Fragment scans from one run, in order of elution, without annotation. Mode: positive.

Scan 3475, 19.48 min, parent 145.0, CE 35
144.8:100

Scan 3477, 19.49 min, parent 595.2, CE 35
286.7:100 448.6:27 432.5:5

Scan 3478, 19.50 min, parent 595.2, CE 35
287.7:100 286.7:84 449.8:33 448.7:12 433.6:6

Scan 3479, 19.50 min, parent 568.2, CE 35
342.4:100 549.9:19 550.5:11 208.9:9 532.7:6 549.2:5

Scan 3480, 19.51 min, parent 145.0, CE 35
144.7:100

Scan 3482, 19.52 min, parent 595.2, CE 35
286.8:100 448.6:28 432.5:5

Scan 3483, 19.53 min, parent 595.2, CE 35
287.8:100 286.7:89 449.6:36 448.7:12 433.6:6

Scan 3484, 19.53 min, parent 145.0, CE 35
96.9:100

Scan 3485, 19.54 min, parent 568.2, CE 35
342.5:100 550.3:28 549.5:11 208.8:8

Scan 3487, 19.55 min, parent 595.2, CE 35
286.7:100 448.8:27

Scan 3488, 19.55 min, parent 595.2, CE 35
287.7:100 286.8:84 449.6:31 448.7:16 433.6:5

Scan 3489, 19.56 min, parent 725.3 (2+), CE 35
976.2:100 977.1:61 814.1:31 456.4:20 815.1:19 294.6:16 725.2:11 634.6:7 486.3:6 554.2:5

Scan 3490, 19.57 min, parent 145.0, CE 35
132.0:100

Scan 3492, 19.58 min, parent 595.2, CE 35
286.7:100 448.6:27 432.5:4

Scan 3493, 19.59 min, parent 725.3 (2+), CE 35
976.1:100 814.1:34 977.1:33 294.6:19 815.2:10 725.1:10 456.5:8 455.9:7 635.2:6 486.4:5 618.3:5 634.2:5

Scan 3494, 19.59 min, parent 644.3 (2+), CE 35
813.9:100 815.1:44 456.4:27 294.7:17 644.0:17 472.0:10 324.6:5 455.7:5 554.1:5 412.1:4 618.2:4

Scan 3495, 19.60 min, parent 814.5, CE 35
633.9:100 814.1:18 574.1:16 754.1:15 755.2:5

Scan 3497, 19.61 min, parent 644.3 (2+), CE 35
813.9:100 815.0:37 456.4:19 294.8:10 643.9:10 553.8:7 412.0:7 471.9:6 324.7:4 472.9:4

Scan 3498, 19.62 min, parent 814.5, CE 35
634.0:100 574.1:16 814.1:12 754.1:10

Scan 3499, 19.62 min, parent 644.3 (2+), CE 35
813.9:100 814.9:97 456.5:19 294.7:15 472.0:10 324.7:8 554.3:8 412.0:8 457.6:8 473.2:7 635.0:6 553.6:4 644.0:4

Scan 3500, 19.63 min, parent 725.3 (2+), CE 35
976.1:100 977.2:84 814.2:30 456.4:27 294.7:18 725.2:15 815.2:14 455.8:9 635.0:7 324.6:7 716.4:6 554.2:6 707.9:4

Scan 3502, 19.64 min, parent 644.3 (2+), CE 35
813.9:100 815.1:19 456.5:19 294.7:13 644.0:11 472.0:10 813.3:7 324.7:6 411.9:4

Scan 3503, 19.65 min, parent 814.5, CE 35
633.9:100 574.1:16 814.1:8 754.1:5

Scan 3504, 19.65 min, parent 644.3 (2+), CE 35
813.9:100 815.0:66 456.5:16 294.6:16 472.0:9 554.1:8 644.0:7 457.6:6 472.9:6 635.3:5 324.8:4

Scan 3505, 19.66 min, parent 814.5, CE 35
635.0:100 634.2:31 575.1:17 755.1:8 574.1:5

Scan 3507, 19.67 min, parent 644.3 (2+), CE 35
813.9:100 815.0:27 456.5:18 294.7:12 471.9:8 455.7:7 553.7:7 324.7:5 634.6:5 412.1:4

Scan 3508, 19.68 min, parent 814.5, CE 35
633.9:100 574.1:15 814.1:8

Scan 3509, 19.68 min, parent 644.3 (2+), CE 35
814.0:100 815.0:85 456.5:19 294.7:14 471.9:9 553.9:8 457.5:5 473.0:5 324.6:4 412.0:4

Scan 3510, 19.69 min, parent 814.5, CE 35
635.0:100 634.2:38 575.1:18 574.0:6 755.1:5

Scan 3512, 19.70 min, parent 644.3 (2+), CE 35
813.9:100 815.0:29 456.4:17 294.7:11 472.1:7 553.9:6 324.6:5

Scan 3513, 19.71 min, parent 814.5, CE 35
634.0:100 574.0:15 814.1:7

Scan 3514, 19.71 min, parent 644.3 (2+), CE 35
814.0:100 814.9:91 456.2:20 294.6:17 643.9:15 457.2:12 813.3:10 472.0:10 473.0:8 635.0:7 553.7:6 554.5:5 411.9:5 295.7:5 324.6:5

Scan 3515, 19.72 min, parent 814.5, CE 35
635.1:100 634.3:51 575.1:17 574.3:8 755.3:6 606.0:4

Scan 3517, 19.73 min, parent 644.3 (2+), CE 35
813.8:100 814.9:57 456.5:23 294.7:18 471.9:12 324.7:8 553.7:7 644.1:6 412.0:6 618.5:5 455.9:5

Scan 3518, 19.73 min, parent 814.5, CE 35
633.9:100 574.0:17 814.1:8

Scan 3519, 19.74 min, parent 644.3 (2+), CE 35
813.9:100 814.9:84 456.5:22 294.7:20 472.0:11 644.0:8 554.3:8 324.7:7 473.0:7 412.0:5 553.6:5 635.2:4

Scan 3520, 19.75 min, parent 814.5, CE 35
635.1:100 634.2:33 575.1:16 755.1:7 574.2:5

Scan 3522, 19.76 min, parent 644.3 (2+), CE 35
814.0:100 815.0:88 294.6:18 456.0:17 813.4:14 471.9:13 644.1:9 456.7:8 554.4:7 553.6:7 472.9:6 324.5:6 412.0:6

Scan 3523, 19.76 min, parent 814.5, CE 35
634.0:100 574.1:16 754.1:7

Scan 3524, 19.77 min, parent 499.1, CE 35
498.8:100 162.7:9 318.8:8 320.0:1

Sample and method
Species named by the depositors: Solanum lycopersicum
MS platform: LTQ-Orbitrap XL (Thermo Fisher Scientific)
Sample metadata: ecotype: Micro-Tom; tissue: fruit; organism: Solanum lycopersicum; cultivar: Micro-Tom; dev stage: stage 4 fruit
Dataset: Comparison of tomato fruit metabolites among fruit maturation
